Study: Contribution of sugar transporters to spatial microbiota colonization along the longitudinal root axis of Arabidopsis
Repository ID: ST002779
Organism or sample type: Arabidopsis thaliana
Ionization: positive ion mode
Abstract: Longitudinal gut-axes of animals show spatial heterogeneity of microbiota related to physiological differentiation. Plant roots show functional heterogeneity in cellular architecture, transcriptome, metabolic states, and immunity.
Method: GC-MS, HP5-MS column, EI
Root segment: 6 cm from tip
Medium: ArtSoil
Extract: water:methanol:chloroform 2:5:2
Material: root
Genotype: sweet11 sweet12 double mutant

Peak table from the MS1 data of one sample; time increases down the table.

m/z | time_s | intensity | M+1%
178.0 | 382 | 5.9e3 | -
162.0 | 382 | 2.2e3 | -
104.1 | 382 | 1.9e3 | -
281.0 | 383 | 2.3e3 | 28
97.0 | 386 | 1.7e3 | -
173.1 | 387 | 3.4e3 | 18
201.1 | 388 | 1.2e4 | 17
83.1 | 388 | 3.8e3 | -
129.0 | 388 | 3.4e3 | -
146.1 | 388 | 2.9e3 | -
160.1 | 388 | 6.6e3 | 18
145.0 | 388 | 6.4e3 | -
117.0 | 388 | 5.6e3 | -
98.1 | 388 | 4.1e3 | -
144.1 | 388 | 3.6e3 | -
109.0 | 388 | 1.6e3 | -
154.0 | 390 | 7.3e3 | 16
119.9 | 391 | 1.7e3 | -
170.0 | 391 | 3.1e3 | 12
217.0 | 392 | 7.2e3 | 22
102.0 | 392 | 2.8e3 | -
154.0 | 395 | 1.0e4 | 18
311.0 | 395 | 2.2e3 | 34
146.1 | 397 | 3.3e3 | -
83.1 | 397 | 1.5e4 | 14
159.1 | 397 | 1.0e4 | -
115.1 | 397 | 7.0e3 | -
111.1 | 397 | 4.3e3 | 16
144.0 | 397 | 1.8e3 | -
145.1 | 398 | 1.2e4 | -
117.0 | 398 | 1.0e4 | -
129.0 | 398 | 6.3e3 | -
143.0 | 398 | 5.7e3 | -
160.0 | 398 | 5.0e3 | -
109.1 | 398 | 4.8e3 | -
70.0 | 398 | 4.1e3 | -
173.0 | 398 | 3.1e3 | 21
67.0 | 398 | 2.9e3 | -
113.1 | 398 | 7.1e3 | -
89.0 | 398 | 2.0e3 | -
95.0 | 398 | 1.9e3 | -
99.0 | 398 | 1.8e3 | -
71.1 | 398 | 2.6e3 | -
136.0 | 399 | 6.2e3 | -
105.0 | 399 | 1.1e4 | -
151.0 | 400 | 1.1e4 | -
274.0 | 400 | 4.8e3 | 16
152.0 | 400 | 4.9e3 | -
187.1 | 401 | 1.5e4 | 19
103.0 | 401 | 1.3e4 | 16
190.1 | 402 | 9.6e3 | -
218.1 | 402 | 6.0e3 | 20
100.0 | 402 | 5.8e3 | -
94.0 | 402 | 3.5e3 | -
191.0 | 402 | 3.0e3 | -
128.0 | 402 | 2.4e3 | -
101.8 | 402 | 2.1e3 | -
114.0 | 402 | 2.1e3 | -
119.0 | 402 | 1.7e3 | -
68.0 | 402 | 1.7e3 | -
82.0 | 402 | 1.7e3 | -
96.0 | 402 | 1.7e3 | -
98.0 | 402 | 2.6e3 | -
95.0 | 402 | 2.4e3 | -
101.2 | 402 | 2.0e3 | -
86.0 | 402 | 2.8e3 | -
204.0 | 402 | 3.7e3 | -
146.1 | 404 | 2.0e3 | -
155.0 | 407 | 1.8e3 | -
146.0 | 411 | 2.0e3 | -
133.0 | 412 | 6.2e3 | -
191.0 | 412 | 4.9e3 | 18
105.0 | 412 | 1.5e4 | -
205.0 | 412 | 1.3e4 | 22
110.0 | 412 | 1.3e4 | -
88.0 | 412 | 1.1e4 | -
151.0 | 412 | 6.3e3 | 19
209.0 | 412 | 5.0e3 | 19
192.9 | 412 | 4.0e3 | -
91.0 | 412 | 3.8e3 | -
104.0 | 412 | 2.7e3 | -
189.0 | 412 | 2.6e3 | -
165.9 | 412 | 1.9e3 | -
119.0 | 412 | 1.8e3 | -
210.9 | 412 | 1.8e3 | -
103.0 | 412 | 8.5e3 | -
105.9 | 412 | 3.9e3 | -
204.0 | 412 | 5.6e3 | -
176.0 | 412 | 3.6e3 | -
136.0 | 412 | 2.5e3 | -
82.1 | 413 | 1.5e4 | -
96.1 | 413 | 1.4e4 | -
124.1 | 413 | 1.1e4 | 16
81.0 | 413 | 1.0e4 | -
67.0 | 413 | 9.9e3 | -
95.1 | 413 | 8.9e3 | -
138.1 | 413 | 8.1e3 | -
123.1 | 413 | 7.8e3 | -
94.1 | 413 | 7.5e3 | -
80.1 | 413 | 6.7e3 | -
111.1 | 413 | 5.6e3 | -
68.1 | 413 | 5.0e3 | -
112.0 | 413 | 4.9e3 | -
93.0 | 413 | 4.6e3 | -
71.0 | 413 | 3.8e3 | -
121.1 | 413 | 3.0e3 | -
86.0 | 413 | 2.4e3 | -
100.0 | 413 | 2.4e3 | -
113.0 | 413 | 2.4e3 | -
65.0 | 413 | 2.2e3 | -
126.0 | 413 | 1.5e4 | -
122.1 | 413 | 1.2e4 | -
141.1 | 413 | 8.3e3 | -
108.0 | 413 | 4.4e3 | -
70.0 | 413 | 4.0e3 | -
101.0 | 413 | 3.5e3 | -
140.1 | 413 | 3.3e3 | -
114.0 | 413 | 3.1e3 | -
109.0 | 413 | 2.4e3 | -
325.1 | 415 | 7.9e3 | 31
264.9 | 415 | 3.4e3 | -
192.9 | 415 | 2.4e3 | 20
249.0 | 415 | 2.3e3 | 20
129.0 | 416 | 2.6e3 | -
228.0 | 416 | 7.5e3 | 15
82.1 | 417 | 1.4e4 | -
126.0 | 417 | 1.4e4 | -
96.1 | 417 | 1.3e4 | -
124.1 | 417 | 1.2e4 | 16
67.1 | 417 | 9.9e3 | -
81.1 | 417 | 9.9e3 | -
95.1 | 417 | 9.1e3 | -
122.1 | 417 | 8.9e3 | -
138.1 | 417 | 8.8e3 | -
123.1 | 417 | 8.3e3 | -
141.1 | 417 | 7.8e3 | -
94.1 | 417 | 7.2e3 | -
80.1 | 417 | 6.6e3 | -
111.0 | 417 | 5.0e3 | -
93.0 | 417 | 4.9e3 | -
112.1 | 417 | 4.2e3 | -
101.1 | 417 | 3.4e3 | -
105.0 | 417 | 3.4e3 | -
108.0 | 417 | 4.2e3 | -
121.1 | 417 | 3.5e3 | -
65.0 | 417 | 2.3e3 | -
168.0 | 418 | 2.6e3 | -
251.1 | 419 | 1.1e4 | -
146.1 | 419 | 2.0e3 | -
113.1 | 419 | 8.1e3 | -
182.0 | 419 | 2.6e3 | -
171.1 | 419 | 8.2e3 | 13
252.1 | 419 | 2.4e3 | -
210.0 | 420 | 8.9e3 | -
68.1 | 420 | 7.8e3 | -
143.0 | 420 | 5.2e3 | -
156.0 | 420 | 4.6e3 | -
109.0 | 420 | 4.3e3 | -
70.0 | 420 | 4.0e3 | -
114.0 | 420 | 3.5e3 | -
71.0 | 420 | 2.8e3 | -
195.0 | 420 | 2.6e3 | -
99.0 | 420 | 2.6e3 | -
161.0 | 420 | 2.6e3 | -
112.0 | 420 | 2.5e3 | -
120.0 | 420 | 2.2e3 | -
167.0 | 420 | 1.8e3 | -
206.0 | 420 | 1.7e3 | -
212.1 | 420 | 6.4e3 | 24
115.0 | 420 | 2.8e3 | -
116.0 | 420 | 1.7e3 | -
158.0 | 420 | 1.7e3 | -
220.1 | 420 | 4.1e3 | -
102.0 | 420 | 3.6e3 | -
192.0 | 420 | 1.7e3 | -
190.1 | 420 | 1.3e4 | -
66.0 | 420 | 1.2e4 | -
133.0 | 420 | 8.6e3 | -
219.0 | 420 | 8.0e3 | -
191.0 | 420 | 4.7e3 | -
175.0 | 420 | 4.4e3 | -
117.0 | 421 | 3.9e3 | -
145.0 | 421 | 3.2e3 | -
173.0 | 421 | 3.4e3 | -
204.0 | 421 | 2.0e3 | -
125.0 | 422 | 7.8e3 | -
169.0 | 422 | 5.0e3 | -
95.0 | 422 | 3.1e3 | -
227.0 | 422 | 2.3e3 | -
110.0 | 423 | 1.5e4 | -
221.1 | 423 | 1.0e4 | 21
205.0 | 423 | 8.5e3 | -
162.0 | 423 | 5.6e3 | -
103.0 | 423 | 5.2e3 | -
239.9 | 423 | 2.3e3 | -
208.9 | 423 | 2.2e3 | -
206.0 | 423 | 2.2e3 | -
151.0 | 423 | 1.8e3 | -
278.0 | 423 | 1.6e3 | -
332.0 | 423 | 3.8e3 | 33
